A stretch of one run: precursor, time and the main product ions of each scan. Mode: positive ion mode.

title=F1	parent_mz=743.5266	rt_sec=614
mz, norm. int. %
285.2410, 100
313.2726, 77
549.4877, 71
311.2553, 63
339.2862, 53
550.4935, 48
314.2748, 39
340.2909, 25
95.0870, 25
299.2531, 22
312.2625, 21
286.2437, 18
551.4882, 15
141.0168, 15
325.2722, 14
109.1007, 13
237.2218, 12
266.2573, 11
489.3091, 11
265.2505, 10
239.2377, 10
135.1160, 9
287.2451, 9
211.2048, 7
300.2551, 7
220.2084, 7
552.3315, 6
97.0982, 6
113.0290, 6
83.0878, 6
169.2021, 6
278.8142, 6
161.1377, 6
641.3507, 6
97.0661, 6
487.2844, 6
//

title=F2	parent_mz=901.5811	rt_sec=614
mz, norm. int. %
901.5787, 100
370.2581, 4
388.2790, 3
369.2631, 3
387.2681, 3
739.5331, 3
85.0268, 3
311.2504, 3
387.3035, 3
899.6094, 3
287.1568, 2
329.0791, 2
138.1356, 2
402.2882, 2
740.5341, 2
299.2597, 2
127.0460, 2
146.0534, 2
315.2828, 2
126.0554, 2
239.2531, 2
824.4751, 2
845.0521, 2
137.1280, 2
226.2150, 2
549.5209, 2
777.1787, 2
804.4449, 2
579.4937, 2
319.2270, 2
834.2754, 2
899.8896, 2
617.1859, 2
203.1763, 2
151.1466, 2
705.3093, 2
//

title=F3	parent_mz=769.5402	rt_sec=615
mz, norm. int. %
311.2556, 100
339.2865, 84
575.4989, 51
312.2581, 24
340.2918, 24
576.5032, 23
237.2194, 9
265.2521, 9
141.0181, 7
95.0854, 5
313.2586, 5
577.5004, 5
325.2687, 5
121.1020, 4
341.2932, 4
135.1158, 4
593.5109, 4
149.1331, 4
487.2843, 4
266.2495, 4
137.1319, 4
219.2079, 3
123.1157, 3
751.5317, 3
97.1016, 3
109.0990, 3
469.2758, 3
247.2397, 3
111.1160, 3
165.1620, 3
136.1216, 3
359.2568, 3
163.1464, 2
238.2230, 2
575.6039, 2
177.1649, 2
//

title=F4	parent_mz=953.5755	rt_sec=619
mz, norm. int. %
953.5751, 100
791.5197, 24
793.5347, 10
792.5327, 8
671.3088, 7
311.2552, 7
339.2820, 6
340.2897, 6
509.2625, 6
537.2981, 6
237.2188, 6
576.5037, 5
699.3508, 5
793.4989, 4
672.3314, 3
918.8437, 3
575.4935, 3
139.1185, 3
369.2667, 3
789.0385, 3
791.6152, 3
402.1211, 3
169.0571, 3
671.4446, 3
535.0380, 3
313.2498, 2
570.1486, 2
238.2152, 2
312.2731, 2
313.2724, 2
119.0888, 2
616.4991, 2
803.1493, 2
381.2649, 2
265.2564, 2
538.2869, 2
//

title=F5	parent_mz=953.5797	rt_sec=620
mz, norm. int. %
953.5764, 100
791.5251, 20
792.5271, 14
339.2909, 10
311.2605, 8
361.0700, 8
537.2999, 7
671.3569, 6
701.3516, 6
699.3662, 5
127.0440, 5
793.5400, 5
327.2784, 5
509.2737, 5
699.3301, 5
317.3090, 5
507.1622, 5
672.3727, 5
856.6905, 5
791.6601, 5
387.2728, 5
685.3565, 5
231.2024, 4
428.2999, 4
860.0333, 4
239.2351, 4
539.2907, 4
943.4032, 4
179.0640, 4
223.1761, 4
671.3143, 4
905.2119, 4
589.6592, 4
951.7309, 4
364.4471, 4
389.2751, 4
//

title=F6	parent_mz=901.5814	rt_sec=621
mz, norm. int. %
901.5845, 100
388.2605, 5
109.0330, 4
739.5355, 3
226.2243, 3
313.1938, 3
97.1015, 3
711.3945, 3
138.1356, 3
494.2635, 3
96.0934, 3
235.0355, 3
569.3900, 3
329.2491, 3
145.0967, 3
457.9883, 3
622.0012, 2
824.0200, 2
750.5145, 2
600.4819, 2
740.5309, 2
208.1967, 2
775.2195, 2
384.2986, 2
321.9609, 2
617.3894, 2
862.5359, 2
272.1865, 2
351.2307, 2
313.2682, 2
370.2740, 2
549.3122, 2
633.4105, 2
390.2837, 2
655.3236, 2
895.1390, 2
//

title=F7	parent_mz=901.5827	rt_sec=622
mz, norm. int. %
901.5821, 100
97.0957, 7
370.2624, 7
124.1171, 6
112.1203, 6
145.0493, 6
225.2277, 5
123.9467, 5
496.4272, 5
514.1790, 5
663.1787, 5
293.2594, 5
389.2755, 5
387.2776, 5
233.1319, 5
268.8259, 5
465.4719, 4
523.4605, 4
228.1630, 4
302.9476, 4
391.1602, 4
109.0331, 4
339.2941, 4
681.2470, 4
207.1342, 4
781.5145, 4
815.0298, 4
831.5411, 4
245.9161, 4
270.2259, 4
369.2665, 4
311.2518, 4
778.6110, 4
857.4419, 4
371.2716, 3
683.2200, 3
//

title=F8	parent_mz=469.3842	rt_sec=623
mz, norm. int. %
469.3841, 100
466.5231, 16
467.5523, 12
255.1691, 11
268.1257, 11
269.2183, 11
336.2037, 10
237.1830, 10
298.3465, 9
167.0762, 9
185.1369, 9
406.0057, 9
180.9951, 9
139.0766, 9
166.0910, 9
170.9888, 8
120.0759, 8
238.1022, 8
138.9055, 8
467.1713, 8
123.1205, 8
426.3633, 8
161.0549, 8
295.1210, 8
140.0676, 7
288.2770, 7
426.2173, 7
467.2660, 7
169.0733, 7
299.2296, 6
453.2749, 6
369.2025, 6
372.2567, 6
439.3128, 6
466.3473, 6
275.0473, 6
//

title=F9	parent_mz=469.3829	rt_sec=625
mz, norm. int. %
469.3854, 100
144.0429, 11
120.9684, 9
215.0650, 9
156.1436, 9
145.1064, 8
181.0968, 7
318.7699, 7
426.1475, 7
467.3205, 7
267.2086, 7
163.0869, 7
262.1927, 7
353.2195, 7
365.1689, 7
467.5328, 7
427.1616, 7
331.1784, 7
408.9669, 7
121.1018, 6
116.0630, 6
251.1115, 6
254.9723, 6
389.3423, 6
194.1032, 6
181.1315, 6
423.2871, 6
222.0435, 6
226.2066, 6
147.1151, 5
467.2833, 5
467.3867, 5
149.0963, 5
169.0966, 5
211.1587, 5
381.2036, 5
//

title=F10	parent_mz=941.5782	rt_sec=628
mz, norm. int. %
941.5745, 100
779.5223, 16
780.5295, 15
659.3231, 9
497.2702, 6
671.3465, 5
299.2547, 4
339.2858, 4
781.5388, 3
300.2568, 3
497.3421, 3
511.2823, 3
185.0421, 2
340.2943, 2
699.3462, 2
933.6482, 2
675.4949, 2
313.2791, 2
435.2639, 2
780.6566, 2
110.1025, 2
243.2361, 2
326.2724, 2
379.7067, 2
379.1027, 2
564.5033, 2
361.1420, 2
660.3029, 2
563.5027, 2
741.0803, 2
779.6704, 2
416.2627, 2
321.1946, 2
935.5806, 2
512.2874, 1
603.4899, 1
//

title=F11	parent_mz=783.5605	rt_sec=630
mz, norm. int. %
339.2883, 100
325.2724, 97
589.5154, 47
340.2890, 28
590.5172, 23
326.2756, 21
591.5171, 12
251.2356, 10
497.3113, 9
135.1159, 9
141.0167, 8
95.0848, 7
266.2555, 7
265.2524, 7
339.3521, 6
121.0997, 6
483.2878, 5
149.1296, 5
109.0983, 5
233.2246, 5
153.1289, 5
501.3083, 5
97.1007, 4
345.2386, 4
252.2397, 4
608.5229, 4
309.2391, 4
409.2609, 4
113.0200, 4
341.2957, 4
81.0686, 4
465.2672, 4
765.5587, 3
747.5334, 3
195.1721, 3
589.5982, 3
//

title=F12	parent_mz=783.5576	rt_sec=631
mz, norm. int. %
325.2711, 100
339.2877, 92
589.5161, 43
326.2754, 29
340.2893, 25
590.5188, 24
265.2518, 16
251.2352, 11
135.1152, 10
141.0167, 8
607.5219, 8
341.2985, 7
497.3040, 7
233.2240, 7
340.3471, 6
111.1185, 6
109.0973, 5
151.1495, 5
501.3079, 5
191.1777, 5
131.0323, 5
327.2791, 4
465.2814, 4
97.1027, 4
121.1009, 4
252.2343, 4
591.5152, 4
484.3045, 4
123.1161, 4
247.2462, 4
165.1661, 4
95.0840, 4
215.0525, 4
748.5310, 4
608.5129, 4
248.2483, 4
//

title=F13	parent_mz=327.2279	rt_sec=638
mz, norm. int. %
327.2293, 100
325.2121, 20
281.1815, 14
192.8728, 12
119.0934, 12
155.1467, 10
98.9839, 10
159.1225, 10
289.2633, 10
158.1895, 10
240.2664, 10
106.0852, 9
135.1200, 9
212.8738, 9
222.8706, 9
245.8881, 9
159.1535, 9
143.0854, 8
164.1472, 8
172.1995, 8
213.0810, 8
233.8937, 8
244.1829, 8
214.2520, 8
285.1770, 8
255.1310, 8
147.0838, 8
149.1327, 8
243.8771, 8
285.1434, 8
118.9656, 8
212.1188, 8
213.1361, 8
151.0737, 7
247.2239, 7
283.1531, 7
//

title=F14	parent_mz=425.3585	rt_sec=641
mz, norm. int. %
425.3567, 100
172.9857, 15
256.0910, 10
117.0696, 9
195.0705, 8
423.2471, 8
66.9892, 8
217.0427, 8
89.0623, 8
185.0173, 8
269.0772, 8
98.9714, 7
329.1380, 7
423.3723, 7
161.0917, 7
185.9818, 7
188.0341, 7
191.0141, 7
211.0723, 7
213.0557, 7
343.1848, 7
381.2816, 7
175.1519, 7
189.0522, 7
302.1389, 7
134.9815, 7
213.9904, 6
163.9793, 6
187.0015, 6
211.1098, 6
259.1058, 6
215.1784, 6
314.2472, 6
116.9815, 6
184.0810, 6
199.0333, 6
//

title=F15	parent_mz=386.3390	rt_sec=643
mz, norm. int. %
386.3434, 100
105.0356, 18
107.0879, 17
249.1908, 15
372.3096, 14
153.1380, 12
384.3057, 12
241.0869, 11
370.1545, 11
283.0553, 11
101.0647, 11
131.0886, 11
286.2424, 11
142.0721, 11
195.1627, 11
217.9955, 11
253.1064, 11
257.8147, 11
114.0928, 10
123.1183, 10
130.0687, 10
168.0592, 10
190.1662, 10
206.9599, 10
165.0680, 10
217.1394, 10
343.2322, 10
109.0623, 9
273.2473, 9
86.0640, 9
384.2643, 9
165.1676, 9
317.2141, 9
342.3109, 9
370.2967, 9
225.0781, 9
//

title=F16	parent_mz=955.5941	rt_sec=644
mz, norm. int. %
955.5974, 100
793.5399, 29
794.5442, 26
673.3336, 11
795.5475, 10
314.2941, 8
339.2904, 8
361.0679, 7
511.2933, 7
928.3423, 5
340.3460, 5
495.2458, 5
97.0331, 5
673.4210, 5
539.3239, 5
185.0379, 5
645.4648, 4
537.3075, 4
420.2674, 4
792.7579, 4
618.5107, 4
112.0552, 4
153.8546, 4
215.0588, 4
340.2874, 4
645.3184, 4
185.1288, 4
671.3072, 4
121.1041, 4
313.2612, 4
237.1157, 4
340.3203, 4
700.3689, 4
149.0624, 3
489.4019, 3
538.2811, 3
//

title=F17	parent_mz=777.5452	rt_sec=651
mz, norm. int. %
777.5498, 100
495.2925, 16
497.2682, 9
121.1065, 7
345.2672, 7
248.2350, 7
95.0134, 6
496.2913, 6
339.3031, 6
127.1026, 6
339.2766, 6
149.1282, 6
147.0696, 5
321.2347, 5
313.2697, 5
435.2942, 5
298.2579, 5
551.9120, 5
603.5297, 5
340.2989, 5
463.2627, 5
523.3890, 5
525.3280, 5
349.2788, 5
571.6898, 5
195.1769, 5
473.3195, 5
523.3484, 5
616.5126, 5
109.0998, 5
173.1271, 5
523.3091, 5
775.5597, 5
312.2633, 5
483.3357, 5
311.2491, 4
//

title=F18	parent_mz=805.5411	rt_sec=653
mz, norm. int. %
805.5405, 100
523.2906, 13
629.4759, 10
537.2938, 8
524.2841, 8
524.3488, 8
629.5052, 7
207.1003, 6
407.2770, 6
311.1472, 5
199.0223, 5
461.2795, 5
510.3200, 5
630.6189, 5
493.3903, 5
297.2151, 5
312.2457, 5
802.5947, 5
630.5141, 4
463.3610, 4
523.3472, 4
339.2956, 4
687.5245, 4
701.5326, 4
325.2838, 4
436.2982, 4
802.4934, 4
261.2092, 4
515.3255, 4
197.0809, 4
541.2929, 4
674.5515, 4
671.5141, 4
263.2371, 3
443.2303, 3
479.2973, 3
//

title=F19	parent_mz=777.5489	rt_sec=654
mz, norm. int. %
777.5493, 100
495.2919, 8
109.0313, 6
615.4845, 6
523.3214, 6
524.3210, 4
496.2911, 4
311.2546, 4
183.0676, 3
219.2007, 3
89.0568, 2
497.2738, 2
734.3876, 2
97.1037, 2
576.4763, 2
97.0274, 2
201.1762, 2
237.2307, 2
139.1167, 2
537.4890, 2
693.9561, 2
238.2210, 2
616.4828, 2
620.4672, 2
541.3577, 2
313.2793, 2
646.7643, 2
171.1737, 2
270.3016, 2
617.4753, 2
381.2586, 2
498.2769, 2
673.3492, 2
523.3721, 2
550.1202, 2
241.0625, 2
//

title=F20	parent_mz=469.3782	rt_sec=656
mz, norm. int. %
466.5331, 100
288.1671, 93
467.2428, 83
287.1752, 70
176.0107, 69
84.0439, 64
154.0422, 59
104.9746, 57
189.0578, 55
240.1621, 55
357.0710, 54
405.1537, 52
182.1123, 50
241.0624, 50
343.1097, 48
267.0824, 47
348.3394, 47
169.0322, 46
172.0043, 46
241.1026, 46
306.1222, 46
133.0854, 46
163.0745, 44
169.1150, 44
223.0966, 42
175.0101, 42
133.1014, 40
164.1068, 40
195.1185, 40
340.9665, 40
150.1323, 38
197.2065, 38
186.9863, 38
107.0499, 37
283.1068, 37
348.1243, 37
//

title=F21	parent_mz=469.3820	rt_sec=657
mz, norm. int. %
469.3837, 100
467.5432, 11
423.2931, 11
213.1250, 10
207.1490, 10
148.1007, 10
211.0870, 10
189.0190, 9
269.1134, 9
211.0341, 9
254.1672, 9
200.9930, 9
288.1831, 9
375.2626, 9
201.1001, 8
269.0873, 8
295.1251, 8
391.1258, 8
376.3763, 8
377.2367, 8
221.0380, 8
175.0101, 8
200.0360, 8
195.0658, 7
359.1965, 7
271.1127, 7
285.1740, 7
287.1953, 7
245.0975, 7
466.2410, 7
171.0359, 7
196.9889, 7
123.1229, 7
179.1790, 7
203.0243, 7
259.0677, 7
//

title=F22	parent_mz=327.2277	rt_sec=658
mz, norm. int. %
327.2305, 100
233.8988, 29
210.8812, 25
115.9636, 17
215.8891, 16
238.8779, 16
194.8659, 15
325.2278, 14
243.8833, 14
234.9033, 13
220.8686, 12
192.8719, 11
211.8789, 11
95.1025, 10
204.8564, 10
174.9881, 10
232.8574, 9
263.8926, 9
240.8803, 8
93.0684, 8
201.2550, 8
325.3375, 8
207.1637, 8
216.8948, 8
230.8705, 8
235.8867, 7
294.1729, 7
267.0044, 7
133.9720, 7
215.1102, 7
51.9037, 7
217.8853, 7
122.9332, 6
158.9958, 6
162.9857, 6
117.9547, 6
//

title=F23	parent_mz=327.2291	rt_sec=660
mz, norm. int. %
327.2277, 100
215.8855, 50
233.8985, 39
210.8805, 28
217.8846, 26
238.8796, 25
230.8650, 23
243.8834, 21
325.2106, 21
116.9709, 21
212.8766, 20
220.8723, 20
193.8736, 19
244.8840, 18
261.9032, 17
235.8943, 17
222.8658, 17
192.8773, 16
204.8669, 15
216.9373, 15
228.8949, 15
262.8980, 15
245.8803, 14
247.8746, 14
240.8778, 13
214.1387, 12
218.8842, 12
133.9756, 12
263.8944, 12
117.9597, 11
175.1572, 11
251.9058, 11
171.0067, 10
95.0869, 10
219.8896, 10
232.8609, 10
//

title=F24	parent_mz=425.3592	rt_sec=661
mz, norm. int. %
425.3582, 100
170.9910, 60
174.9877, 54
185.0089, 37
184.9858, 36
181.0556, 31
116.9728, 30
189.0028, 30
187.0094, 28
172.9917, 27
175.0084, 27
158.9930, 26
199.0091, 26
160.9901, 25
195.0655, 25
209.0843, 24
173.0132, 23
177.0061, 23
191.0043, 21
267.0983, 20
213.0144, 20
210.0915, 20
237.1110, 20
282.1207, 19
236.1495, 19
256.1004, 19
167.0095, 18
143.0261, 18
200.0329, 18
118.9872, 18
188.0831, 18
211.0318, 18
139.9994, 17
377.2593, 17
365.2071, 17
365.1767, 17
//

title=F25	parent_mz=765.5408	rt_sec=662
mz, norm. int. %
765.5424, 100
483.2834, 13
484.2914, 12
299.2548, 11
512.2860, 10
523.3065, 10
763.4939, 9
298.9823, 8
524.8400, 8
437.1841, 8
281.0501, 7
149.0940, 7
145.0479, 7
339.1591, 7
413.2085, 7
225.2243, 6
441.1858, 6
553.2617, 6
763.5457, 6
572.1693, 6
103.0406, 6
562.3740, 6
127.0353, 6
339.2814, 6
261.2411, 6
266.2512, 6
328.1218, 6
421.2266, 6
355.0650, 6
461.3261, 6
313.1909, 6
350.2747, 6
117.0524, 6
218.0747, 5
133.0830, 5
175.1651, 5
//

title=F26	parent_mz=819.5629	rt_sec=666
mz, norm. int. %
819.5579, 100
537.2975, 35
538.3086, 16
199.0209, 10
643.5280, 9
816.4819, 9
573.2492, 8
816.5847, 7
104.9908, 7
137.1378, 7
811.4767, 7
644.5370, 6
135.1317, 6
512.2208, 5
539.2827, 5
160.0728, 5
265.2397, 5
686.5294, 5
339.2966, 5
159.0224, 5
315.2664, 5
468.3158, 5
113.0231, 4
327.2475, 4
791.5444, 4
204.9660, 4
221.0171, 4
542.1114, 4
576.4089, 4
509.3063, 4
510.3183, 4
571.2711, 4
797.2028, 4
539.3149, 4
687.5766, 4
217.0340, 4
//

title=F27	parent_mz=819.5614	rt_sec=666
mz, norm. int. %
819.5585, 100
537.2991, 19
643.5281, 12
538.3055, 7
109.1081, 7
340.2878, 7
265.2502, 5
571.2526, 5
153.1283, 5
202.0257, 5
375.1740, 4
537.1342, 4
537.4843, 4
313.2757, 4
685.5185, 4
698.7293, 4
468.2130, 4
643.0439, 4
494.3109, 4
515.3481, 4
510.3162, 4
539.3154, 4
644.5252, 4
707.5104, 4
773.5292, 4
182.0104, 3
654.4354, 3
517.3355, 3
365.1772, 3
815.5169, 3
448.1527, 3
538.4617, 3
559.5969, 3
807.5750, 3
686.5663, 3
715.5326, 3
//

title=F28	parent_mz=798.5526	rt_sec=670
mz, norm. int. %
339.2879, 100
603.5258, 26
265.2538, 23
313.2657, 23
501.3362, 22
663.4532, 20
340.2942, 18
794.5273, 18
795.5439, 17
201.0805, 16
233.2237, 15
209.0791, 14
135.1297, 13
487.3205, 12
84.0896, 11
325.1805, 11
243.0296, 11
280.9974, 11
510.8642, 11
545.2116, 11
97.0627, 11
279.7360, 11
385.1736, 11
163.1504, 11
95.0879, 10
447.1060, 10
397.1640, 10
426.5223, 10
535.8226, 10
149.1335, 10
257.2507, 10
231.0213, 10
616.9180, 10
110.1113, 10
779.5845, 10
279.0947, 10
//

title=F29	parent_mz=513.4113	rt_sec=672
mz, norm. int. %
513.4109, 100
256.2603, 30
283.2692, 22
88.1121, 16
399.2530, 14
511.4032, 12
321.2598, 12
152.0578, 12
253.1859, 11
274.2607, 11
301.1491, 11
227.9955, 11
284.2722, 11
247.0527, 11
311.3018, 11
247.2090, 10
328.2917, 10
241.7946, 10
215.0400, 10
326.2635, 9
334.2103, 9
468.4198, 9
510.5405, 9
345.1713, 9
256.0882, 9
192.1039, 9
354.1438, 9
134.0964, 8
511.4391, 8
282.2248, 8
220.9849, 7
143.1405, 7
456.3240, 7
397.7820, 7
219.1714, 6
504.1514, 6
//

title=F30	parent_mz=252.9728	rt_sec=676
mz, norm. int. %
115.9634, 100
117.9588, 46
133.9755, 29
119.9550, 17
76.9327, 14
116.9695, 9
115.9111, 9
78.9288, 9
151.1129, 9
104.9480, 8
211.9424, 8
207.0372, 7
81.0747, 6
134.9931, 6
142.9358, 6
183.9785, 6
125.9581, 6
144.0955, 6
222.0022, 6
147.9675, 6
118.0416, 6
135.0577, 6
236.1221, 6
97.9536, 6
124.0910, 6
128.9603, 6
136.0851, 6
212.2408, 6
94.9416, 5
240.1188, 5
94.9067, 5
135.9741, 5
231.9470, 5
118.9504, 5
127.9555, 5
138.0612, 5
//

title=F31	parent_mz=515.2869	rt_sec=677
mz, norm. int. %
513.4100, 100
256.2618, 25
257.2647, 20
102.0904, 15
105.1395, 14
513.4923, 12
271.7218, 12
283.2636, 12
361.1313, 12
459.3089, 11
433.1067, 11
512.5096, 11
325.2799, 11
173.0927, 11
285.2075, 11
139.0157, 11
286.9659, 11
215.0764, 10
301.1240, 10
411.2054, 10
496.2330, 10
329.0443, 10
160.9794, 10
171.1865, 10
427.2236, 10
144.9677, 10
169.0735, 10
351.2595, 10
284.2583, 9
248.1846, 9
65.0848, 9
286.1449, 9
158.9957, 9
239.0880, 9
307.1940, 9
327.1971, 9
//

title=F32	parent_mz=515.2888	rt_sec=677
mz, norm. int. %
513.4121, 100
284.2672, 18
256.2614, 17
107.0889, 15
142.9596, 15
135.0901, 14
381.7942, 13
169.0166, 12
51.0026, 12
340.1960, 12
346.1576, 12
156.9820, 11
279.9815, 11
164.0634, 11
236.9935, 11
289.3144, 11
160.9905, 11
484.0566, 11
512.4682, 11
267.7941, 10
471.1251, 10
160.9719, 10
328.7451, 10
454.0121, 10
145.0446, 10
161.0223, 10
206.8628, 10
283.2609, 10
189.0085, 10
251.0803, 10
255.0805, 10
265.9562, 10
104.9460, 9
191.0307, 9
216.9667, 9
233.0624, 9
//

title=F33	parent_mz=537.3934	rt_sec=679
mz, norm. int. %
537.3944, 100
535.3229, 13
141.0246, 7
370.2200, 7
272.9848, 6
185.0056, 6
83.0175, 5
279.0147, 5
87.0468, 5
109.0313, 5
311.2993, 5
183.0273, 4
187.1087, 4
283.0413, 4
367.2466, 4
354.3007, 4
133.0854, 4
186.0769, 4
123.1197, 4
127.0421, 4
453.3012, 4
187.0081, 4
206.9707, 4
99.0091, 4
193.1245, 4
236.9906, 4
131.0005, 4
265.2729, 4
109.1040, 4
117.8388, 4
171.9626, 4
265.1013, 4
398.0316, 4
97.0319, 4
231.0701, 4
354.0276, 4
//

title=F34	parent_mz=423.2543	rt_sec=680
mz, norm. int. %
158.9976, 100
173.0135, 99
189.0031, 94
145.0155, 93
170.9978, 92
115.9634, 82
153.0004, 75
156.9793, 73
421.2289, 72
174.9894, 71
171.0281, 71
341.1990, 71
167.0107, 58
199.0283, 58
185.0074, 57
167.0393, 55
377.2522, 48
181.0549, 47
169.0029, 46
199.0002, 46
296.0854, 43
175.0443, 43
271.0945, 43
187.0273, 41
193.0129, 41
157.9949, 40
189.1632, 40
214.0663, 40
378.2373, 40
95.0851, 39
155.0341, 39
120.9643, 38
183.0309, 38
140.9956, 38
314.1771, 38
341.3337, 38
//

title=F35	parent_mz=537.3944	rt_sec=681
mz, norm. int. %
537.3939, 100
535.3152, 8
318.7892, 3
369.1953, 3
131.0410, 2
199.0000, 2
286.1251, 2
95.0890, 2
298.3094, 2
115.1080, 2
149.1307, 2
117.0182, 2
203.0288, 2
175.0496, 2
533.5242, 2
188.9688, 2
211.1477, 2
472.3730, 2
200.9648, 2
451.2385, 2
112.1164, 2
261.1869, 2
409.7763, 2
211.9456, 2
203.1801, 2
204.9605, 2
266.0505, 2
426.8001, 2
283.1147, 2
311.2998, 2
144.9464, 2
257.1262, 2
283.2768, 2
164.9687, 1
202.9734, 1
284.2922, 1
//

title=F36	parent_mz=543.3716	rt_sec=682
mz, norm. int. %
180.9455, 100
331.1036, 43
216.9853, 42
164.9336, 41
218.9967, 40
204.9847, 39
162.9354, 38
182.9414, 36
509.1526, 34
222.9950, 32
252.9632, 32
230.9982, 27
329.1085, 26
220.9790, 26
178.9365, 25
224.9863, 24
403.1378, 23
160.9166, 21
421.1527, 19
511.1500, 19
543.3750, 19
245.0025, 19
273.0419, 19
287.0524, 18
234.9556, 18
289.0710, 17
188.9841, 17
236.9489, 17
86.1066, 15
210.9817, 15
208.9808, 15
303.0987, 15
185.0616, 15
232.9989, 14
343.9610, 13
235.0253, 13
//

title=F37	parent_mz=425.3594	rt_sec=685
mz, norm. int. %
425.3590, 100
184.9845, 38
185.0097, 30
170.9966, 25
143.0001, 24
198.9991, 22
155.0168, 21
144.9774, 20
157.0073, 19
181.0526, 18
116.9851, 18
98.0108, 16
152.9955, 16
189.0047, 16
313.2682, 15
86.1102, 14
140.9797, 14
183.0120, 14
149.1305, 14
141.0231, 13
229.0322, 13
133.0349, 13
199.0253, 13
132.9927, 12
156.9795, 12
159.0028, 12
128.9875, 12
170.8357, 12
181.0326, 12
201.0317, 12
261.0647, 12
177.0037, 12
127.0040, 12
357.3114, 12
361.9569, 12
423.2111, 12
//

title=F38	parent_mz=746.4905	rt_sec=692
mz, norm. int. %
551.3274, 100
495.2628, 96
663.4545, 73
607.3884, 71
552.3325, 58
608.3891, 46
664.4590, 32
84.0450, 25
609.3922, 18
665.4492, 17
439.2064, 17
496.2690, 17
553.3346, 10
440.2014, 10
497.2688, 6
383.1398, 6
603.2677, 6
88.1175, 6
85.0528, 5
281.7137, 5
610.3902, 4
385.2664, 4
363.1542, 4
464.7951, 4
514.1481, 4
664.3779, 4
607.5085, 4
495.3390, 4
215.0268, 3
481.4840, 3
552.4070, 3
251.0456, 3
439.2591, 3
486.3508, 3
531.3264, 3
609.4939, 3
//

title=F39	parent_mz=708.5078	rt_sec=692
mz, norm. int. %
551.3262, 100
663.4525, 95
607.3880, 94
495.2645, 69
608.3953, 59
664.4564, 44
496.2678, 29
552.3299, 29
665.4718, 20
609.3970, 11
497.2701, 11
553.3424, 8
439.2037, 6
610.4070, 6
495.3491, 5
553.3353, 5
384.7477, 4
354.9479, 4
552.5688, 4
556.6379, 4
605.7749, 4
607.4896, 4
363.1707, 4
602.9211, 4
439.2841, 4
550.6605, 4
554.3409, 4
352.6896, 4
608.5331, 4
662.2380, 4
667.9612, 4
251.0645, 4
248.2128, 3
521.4059, 3
608.4641, 3
249.1375, 3
//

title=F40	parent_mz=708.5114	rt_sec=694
mz, norm. int. %
607.3914, 100
551.3259, 90
663.4544, 75
495.2636, 74
608.3936, 45
552.3317, 39
664.4548, 34
496.2686, 27
665.4578, 14
609.3984, 14
439.2064, 12
553.3332, 10
497.2729, 7
383.1399, 5
708.5150, 4
440.2015, 3
664.5604, 2
382.0702, 2
609.9524, 2
551.4751, 2
363.1830, 2
666.4665, 2
496.3353, 2
608.4682, 2
550.8429, 2
610.4008, 2
365.3823, 2
679.4908, 2
441.2181, 2
605.6384, 2
411.2259, 2
171.9339, 2
480.3205, 2
544.9200, 2
607.1362, 1
361.6833, 1
//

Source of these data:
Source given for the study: environmental samples
Mass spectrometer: maXis
Preparation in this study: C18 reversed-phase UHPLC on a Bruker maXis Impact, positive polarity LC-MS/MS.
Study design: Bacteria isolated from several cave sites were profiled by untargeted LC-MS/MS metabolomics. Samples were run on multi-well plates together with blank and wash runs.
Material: bacterial isolate
Setting: cave
Study: Cave Bacteria Metabolic Profiling
Keywords: Cave Bacteria
